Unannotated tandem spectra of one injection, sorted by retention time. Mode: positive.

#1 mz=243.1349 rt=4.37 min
S >50%: m/z 243.135
W <10%: m/z 88.063; 93.066; 97.098; 183.100; 209.156; 212.135; 212.271; 217.073; 225.171; 232.112

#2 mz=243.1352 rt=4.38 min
S >50%: m/z 243.135
M 10-50%: m/z 99.038; 99.069; 241.115
W <10%: m/z 119.080; 143.066; 185.049; 201.160; 207.137; 218.995

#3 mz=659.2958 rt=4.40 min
S >50%: m/z 345.181
M 10-50%: m/z 337.103; 346.181
W <10%: m/z 119.019; 144.071; 153.085; 244.029; 282.148; 289.126; 335.218; 338.106; 347.179; 353.186; 371.168; 379.163; 400.187; 403.209; 442.306; 546.311; 602.051; 623.320; 635.326; 638.123; 639.385; 657.301; 657.380; 657.420; 657.695

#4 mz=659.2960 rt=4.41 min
S >50%: m/z 345.182
M 10-50%: m/z 337.104; 346.178
W <10%: m/z 108.069; 144.078; 173.093; 213.132; 241.086; 265.061; 297.188; 298.162; 321.144; 338.110; 385.239; 457.235; 465.312; 501.250; 513.626; 523.346; 561.316; 569.078; 623.354; 634.884; 656.410; 656.862; 657.330; 657.378; 657.435

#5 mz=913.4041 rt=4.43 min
S >50%: m/z 913.401
M 10-50%: m/z 415.218; 557.299; 910.567; 911.498
W <10%: m/z 107.083; 121.100; 139.108; 140.984; 195.101; 197.098; 241.111; 284.178; 324.671; 379.165; 394.271; 416.218; 444.231; 485.243; 519.303; 553.263; 554.241; 598.339; 615.020; 700.279; 822.599; 909.513; 910.526

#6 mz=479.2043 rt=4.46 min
S >50%: m/z 479.206
M 10-50%: m/z 477.279
W <10%: m/z 111.076; 189.125; 198.079; 226.118; 253.017; 257.154; 263.068; 267.157; 278.115; 347.242; 354.290; 361.225; 391.676; 401.252; 418.176; 431.773; 440.353; 443.326; 449.336; 456.079; 461.383; 466.311; 476.272; 476.318; 476.348; 477.168

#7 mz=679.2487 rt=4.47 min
S >50%: m/z 337.105; 365.137
M 10-50%: m/z 338.107; 366.139
W <10%: m/z 339.115; 367.151; 676.898

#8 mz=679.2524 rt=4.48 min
S >50%: m/z 337.105; 365.136
M 10-50%: m/z 338.108; 366.139
W <10%: m/z 339.113; 367.141; 676.398; 676.902

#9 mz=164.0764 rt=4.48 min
S >50%: m/z 105.030
M 10-50%: m/z 164.076
W <10%: m/z 106.032; 128.108

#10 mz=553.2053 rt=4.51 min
S >50%: m/z 553.206
M 10-50%: m/z 149.057; 551.324
W <10%: m/z 87.039; 99.073; 146.085; 150.060; 155.074; 193.085; 221.144; 239.064; 247.204; 333.099; 334.102; 337.103; 371.231; 377.270; 449.715; 479.236; 493.232; 543.315; 544.548; 550.059; 550.312; 550.644; 550.992; 551.571; 551.641

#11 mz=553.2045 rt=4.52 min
S >50%: m/z 553.205
M 10-50%: m/z 333.096; 551.319
W <10%: m/z 81.064; 149.058; 151.071; 194.083; 204.076; 261.098; 333.225; 334.090; 337.101; 388.300; 431.168; 432.171; 440.906; 519.360; 531.452; 536.358; 538.782; 541.269; 544.329; 550.301; 550.568; 550.664; 551.065; 551.564; 551.668

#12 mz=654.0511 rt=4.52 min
S >50%: m/z 337.104
M 10-50%: m/z 338.108; 654.049
W <10%: m/z 89.051; 146.090; 177.108; 188.103; 291.232; 311.201; 335.165; 339.109; 353.177; 651.318; 651.366; 651.407; 652.328; 652.393

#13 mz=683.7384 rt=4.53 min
S >50%: m/z 683.734
M 10-50%: m/z 337.104; 338.105; 365.136; 366.140; 681.389; 681.742; 682.078
W <10%: m/z 89.056; 121.059; 124.079; 133.079; 144.073; 166.088; 177.111; 188.108; 210.115; 247.202; 258.148; 291.228; 311.197; 339.111; 367.141; 376.884; 539.280; 583.289; 680.453; 681.460

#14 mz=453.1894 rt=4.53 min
S >50%: m/z 453.187
W <10%: m/z 129.012; 147.119; 149.065; 155.103; 168.140; 173.091; 177.107; 177.159; 193.119; 223.129; 242.197; 263.069; 293.212; 308.175; 335.171; 335.213; 337.215; 346.718; 394.284; 411.168; 417.306; 435.301; 437.236; 450.255; 450.301; 451.231; 451.317

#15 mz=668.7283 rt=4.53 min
S >50%: m/z 668.727
M 10-50%: m/z 667.065
W <10%: m/z 89.055; 117.087; 131.069; 133.081; 144.073; 166.089; 177.112; 188.101; 199.127; 210.114; 232.130; 243.146; 247.204; 248.134; 254.144; 257.813; 273.223; 276.156; 287.172; 291.230; 311.200; 405.917; 495.250; 661.721; 665.416; 666.722

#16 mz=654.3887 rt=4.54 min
S >50%: m/z 654.385
M 10-50%: m/z 337.105; 652.390; 652.725
W <10%: m/z 89.055; 133.083; 144.076; 165.089; 166.089; 177.110; 210.115; 221.135; 232.128; 247.207; 335.164; 338.112; 353.182; 365.134; 407.206; 451.230; 495.257; 647.056; 647.389; 651.331; 651.351; 651.407; 652.048; 652.324

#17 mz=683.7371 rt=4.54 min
S >50%: m/z 683.736
M 10-50%: m/z 337.107; 338.110; 365.136; 366.140; 367.143; 680.453; 681.739; 682.082
W <10%: m/z 89.052; 93.069; 102.063; 124.082; 133.082; 166.093; 177.106; 188.102; 210.114; 221.137; 232.130; 333.214; 339.108; 355.231; 407.201; 451.206; 665.691; 680.361; 681.391

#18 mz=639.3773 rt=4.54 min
S >50%: m/z 639.374
M 10-50%: m/z 637.713
W <10%: m/z 89.053; 117.088; 121.065; 133.083; 144.075; 146.097; 155.097; 166.089; 177.109; 188.102; 221.137; 232.129; 243.158; 247.204; 291.233; 311.201; 343.220; 355.217; 365.137; 407.204; 451.230; 495.253; 632.040; 632.383; 636.438; 637.367

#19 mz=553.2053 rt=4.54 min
S >50%: m/z 553.205
M 10-50%: m/z 551.318; 551.656
W <10%: m/z 80.049; 89.057; 102.063; 106.045; 133.082; 155.098; 165.087; 166.090; 210.124; 221.139; 287.142; 311.208; 333.095; 334.100; 355.226; 362.132; 370.293; 388.303; 401.248; 431.165; 432.172; 550.327; 550.635; 551.202; 551.570

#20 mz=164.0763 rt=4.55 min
S >50%: m/z 105.029
M 10-50%: m/z 106.031; 164.076

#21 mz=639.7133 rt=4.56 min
S >50%: m/z 639.711
M 10-50%: m/z 133.083; 637.370; 637.710; 638.052
W <10%: m/z 80.049; 89.055; 102.063; 121.063; 144.074; 146.091; 155.099; 163.074; 166.087; 175.095; 177.112; 191.770; 199.124; 210.114; 221.137; 243.152; 254.145; 276.157; 289.189; 291.234; 461.366; 636.440; 637.438

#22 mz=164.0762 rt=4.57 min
S >50%: m/z 105.029
M 10-50%: m/z 106.033; 164.077

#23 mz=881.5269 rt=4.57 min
S >50%: m/z 881.525
M 10-50%: m/z 879.039
W <10%: m/z 89.054; 121.061; 124.077; 133.082; 165.090; 166.085; 175.093; 177.110; 211.115; 232.132; 283.174; 291.233; 407.202; 451.231; 464.255; 607.380; 661.877; 705.927; 749.427; 815.472; 831.488; 838.469; 838.993; 878.514; 879.547; 879.674

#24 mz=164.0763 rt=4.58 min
S >50%: m/z 105.029
M 10-50%: m/z 164.076
W <10%: m/z 106.033

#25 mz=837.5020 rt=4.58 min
S >50%: m/z 837.500
M 10-50%: m/z 835.018; 835.523
W <10%: m/z 87.039; 89.056; 124.076; 131.067; 133.081; 146.091; 166.086; 175.097; 177.113; 188.101; 210.115; 221.139; 247.204; 265.166; 291.231; 335.262; 407.203; 451.230; 495.254; 794.451; 804.485; 804.999; 805.501; 833.548; 834.500

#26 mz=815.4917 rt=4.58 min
S >50%: m/z 815.487
M 10-50%: m/z 813.004; 813.513
W <10%: m/z 85.094; 87.037; 89.054; 117.085; 133.083; 155.097; 166.087; 168.102; 175.096; 177.109; 188.100; 199.122; 210.115; 221.136; 232.133; 243.150; 247.204; 265.165; 287.177; 291.232; 313.276; 317.243; 804.497; 811.545; 812.480

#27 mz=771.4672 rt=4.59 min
S >50%: m/z 771.462
M 10-50%: m/z 768.977; 769.485
W <10%: m/z 87.037; 89.055; 131.066; 133.083; 155.095; 166.088; 175.092; 177.111; 199.125; 209.117; 221.137; 243.151; 247.203; 265.165; 287.179; 291.231; 292.235; 309.190; 335.263; 407.200; 427.113; 738.955; 760.467; 760.963; 768.454

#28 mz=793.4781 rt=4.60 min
S >50%: m/z 793.474
M 10-50%: m/z 790.991; 791.495
W <10%: m/z 87.038; 89.055; 121.061; 131.065; 133.081; 155.096; 166.092; 168.104; 177.110; 188.101; 199.122; 210.120; 221.137; 243.152; 247.206; 265.164; 291.232; 365.139; 407.212; 451.232; 455.225; 495.253; 750.420; 782.987; 790.465

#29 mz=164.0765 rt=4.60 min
S >50%: m/z 105.029
M 10-50%: m/z 106.032; 164.076

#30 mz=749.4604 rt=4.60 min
S >50%: m/z 133.083; 746.967; 747.472
M 10-50%: m/z 87.039; 89.054; 155.098; 165.090; 175.095; 177.110; 199.123; 221.137; 243.151; 247.205; 265.166; 291.232; 292.234; 309.192; 335.257; 746.438
W <10%: m/z 85.095; 121.060; 131.067; 134.084; 146.092; 166.088; 188.101; 209.116; 738.949

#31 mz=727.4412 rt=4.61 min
S >50%: m/z 727.435
M 10-50%: m/z 724.956; 725.456
W <10%: m/z 85.096; 87.038; 89.054; 124.078; 131.067; 133.082; 155.097; 165.090; 166.090; 175.095; 177.111; 188.100; 199.125; 221.137; 243.151; 247.205; 265.164; 287.178; 291.231; 335.259; 353.216; 469.352; 716.441; 716.943; 724.427

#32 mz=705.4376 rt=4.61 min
S >50%: m/z 365.136
M 10-50%: m/z 366.140
W <10%: m/z 702.942

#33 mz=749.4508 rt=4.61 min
S >50%: m/z 749.447
M 10-50%: m/z 746.969
W <10%: m/z 87.039; 89.055; 121.061; 131.065; 133.082; 165.089; 166.090; 175.095; 177.112; 188.102; 199.125; 209.118; 210.114; 221.138; 232.131; 243.151; 247.206; 265.162; 291.235; 451.225; 495.255; 707.298; 716.454; 738.953; 746.439; 747.469

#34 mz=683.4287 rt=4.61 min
S >50%: m/z 133.083; 177.111; 680.931; 681.434
M 10-50%: m/z 89.055; 121.061; 124.077; 131.067; 155.097; 165.089; 166.090; 175.095; 199.124; 209.118; 210.115; 221.138; 243.151; 247.205; 265.163; 291.233; 292.236; 335.258; 365.135; 366.140; 672.424; 672.920; 680.399; 681.929

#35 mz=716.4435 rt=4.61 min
S >50%: m/z 89.054; 133.082; 177.109; 713.408; 716.441
M 10-50%: m/z 85.097; 131.066; 144.074; 165.089; 166.088; 188.102; 210.116; 221.138; 232.130; 247.205; 254.142; 276.154; 289.692; 291.231; 311.203; 333.216; 355.230; 377.243; 407.200; 451.231; 495.257; 713.912; 714.416

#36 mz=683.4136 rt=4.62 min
S >50%: m/z 683.409
M 10-50%: m/z 680.930
W <10%: m/z 85.097; 87.039; 89.055; 121.061; 127.146; 131.068; 133.082; 155.096; 165.088; 166.089; 177.111; 199.124; 210.116; 221.138; 243.151; 247.205; 265.165; 291.234; 337.107; 338.106; 365.136; 366.141; 672.418; 672.919; 680.405; 681.432

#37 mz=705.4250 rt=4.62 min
S >50%: m/z 365.136; 705.422
M 10-50%: m/z 366.140; 702.941
W <10%: m/z 87.040; 89.054; 133.083; 155.095; 177.111; 221.138; 243.151; 247.204; 291.232; 694.425; 694.930; 702.416; 703.443

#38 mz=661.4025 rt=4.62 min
S >50%: m/z 661.395
W <10%: m/z 85.096; 87.040; 89.055; 127.145; 131.066; 133.083; 146.091; 155.096; 165.089; 166.089; 175.094; 177.109; 199.122; 221.139; 232.130; 243.151; 247.207; 265.165; 291.234; 292.234; 365.135; 451.227; 650.401; 650.907; 658.387; 658.916; 659.418

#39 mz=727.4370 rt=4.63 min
S >50%: m/z 727.435
M 10-50%: m/z 724.956; 725.458
W <10%: m/z 87.039; 89.055; 117.085; 131.067; 133.083; 144.073; 149.092; 166.087; 175.092; 177.110; 188.103; 199.124; 221.139; 232.128; 243.150; 247.204; 265.166; 291.231; 292.235; 335.257; 407.217; 469.348; 694.434; 716.443; 724.415

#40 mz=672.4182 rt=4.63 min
S >50%: m/z 133.083; 177.110; 669.386; 669.885; 672.420
M 10-50%: m/z 85.097; 87.039; 89.054; 121.061; 144.075; 166.089; 188.101; 210.115; 221.136; 232.131; 247.207; 254.141; 276.154; 291.231; 311.204; 333.214; 355.227; 407.204; 451.234; 495.263; 639.385; 668.885; 670.379

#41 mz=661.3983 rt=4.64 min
S >50%: m/z 661.396
M 10-50%: m/z 658.918
W <10%: m/z 85.095; 89.055; 121.060; 124.079; 127.144; 133.083; 155.096; 165.088; 166.089; 177.110; 188.103; 199.125; 210.117; 221.138; 232.126; 243.150; 247.208; 265.165; 276.156; 291.231; 355.229; 365.137; 650.404; 650.907; 658.393; 659.418

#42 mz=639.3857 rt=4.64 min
S >50%: m/z 639.383
W <10%: m/z 85.095; 87.040; 89.055; 117.087; 121.061; 133.083; 144.074; 146.093; 155.098; 165.088; 166.088; 177.109; 188.103; 199.124; 210.116; 221.138; 243.150; 247.203; 265.165; 291.231; 407.211; 628.394; 628.895; 629.398; 636.377; 636.905; 637.404

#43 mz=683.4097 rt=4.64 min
S >50%: m/z 683.409
W <10%: m/z 89.055; 133.083; 144.076; 155.097; 166.087; 177.109; 221.138; 232.128; 243.149; 247.206; 254.140; 265.162; 291.231; 292.234; 311.210; 337.105; 338.111; 365.136; 366.140; 407.200; 495.251; 672.417; 672.922; 673.432; 680.394; 680.927; 681.434

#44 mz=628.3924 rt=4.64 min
S >50%: m/z 89.055; 133.082; 625.362; 625.858
M 10-50%: m/z 85.095; 87.040; 144.077; 166.088; 177.112; 188.100; 210.115; 232.130; 247.204; 254.141; 276.155; 289.189; 289.687; 291.232; 311.203; 311.707; 333.213; 355.233; 407.209; 451.231; 595.358; 624.859; 626.360; 628.386

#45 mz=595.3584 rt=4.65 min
S >50%: m/z 595.357
W <10%: m/z 80.049; 85.096; 89.054; 124.077; 133.082; 144.074; 155.097; 165.089; 166.087; 175.094; 177.110; 188.100; 199.124; 210.113; 221.137; 243.152; 247.207; 248.209; 283.175; 291.234; 451.228; 584.367; 584.870; 585.370; 592.346; 592.872; 593.379

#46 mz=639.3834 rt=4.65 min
S >50%: m/z 639.382
W <10%: m/z 85.096; 87.036; 89.055; 121.061; 127.145; 133.082; 144.074; 165.088; 166.087; 177.111; 188.100; 199.124; 210.117; 221.137; 243.151; 247.208; 254.142; 265.166; 291.231; 339.162; 451.230; 628.394; 628.898; 629.390; 636.371; 636.908; 637.404

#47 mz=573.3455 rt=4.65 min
S >50%: m/z 573.343
W <10%: m/z 85.096; 87.040; 89.055; 102.063; 121.061; 124.079; 127.145; 131.068; 133.082; 144.073; 147.076; 155.097; 165.089; 166.089; 177.110; 188.103; 199.123; 209.114; 210.115; 221.139; 247.205; 291.233; 562.348; 562.853; 570.335; 570.858; 571.361

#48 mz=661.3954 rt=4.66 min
S >50%: m/z 661.397
W <10%: m/z 89.055; 121.061; 133.082; 144.072; 147.075; 168.105; 175.094; 177.110; 210.117; 221.138; 227.129; 228.129; 245.139; 247.209; 253.140; 265.162; 289.191; 291.232; 365.140; 424.202; 483.369; 650.402; 650.911; 658.385; 658.734; 658.913; 659.421

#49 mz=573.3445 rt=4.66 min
S >50%: m/z 573.343
W <10%: m/z 87.039; 89.054; 121.062; 124.076; 133.083; 144.073; 155.099; 165.090; 166.089; 177.111; 188.102; 199.125; 210.114; 221.137; 243.151; 247.205; 265.164; 276.158; 291.229; 499.282; 562.351; 562.848; 570.332; 570.670; 570.862; 571.006; 571.363

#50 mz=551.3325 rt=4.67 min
S >50%: m/z 551.330
W <10%: m/z 85.095; 87.040; 89.055; 102.063; 121.060; 124.078; 133.083; 134.084; 155.096; 165.088; 166.090; 177.110; 199.124; 221.138; 243.145; 247.204; 253.140; 265.163; 289.190; 291.233; 477.265; 478.272; 540.338; 548.322; 548.381; 548.843; 549.350

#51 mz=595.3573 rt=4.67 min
S >50%: m/z 595.357
W <10%: m/z 80.050; 85.097; 89.055; 102.062; 117.088; 127.143; 133.081; 144.073; 155.093; 165.090; 166.090; 177.112; 221.136; 232.128; 243.151; 247.203; 265.164; 287.143; 291.231; 335.258; 363.177; 507.278; 584.361; 584.873; 592.345; 592.879; 593.377

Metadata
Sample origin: Homo sapiens
Instrument: maXis
Study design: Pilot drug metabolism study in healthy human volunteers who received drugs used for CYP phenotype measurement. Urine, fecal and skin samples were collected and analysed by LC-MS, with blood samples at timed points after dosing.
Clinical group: healthy
Material: skin
Study: DrugMetabolism
Accession: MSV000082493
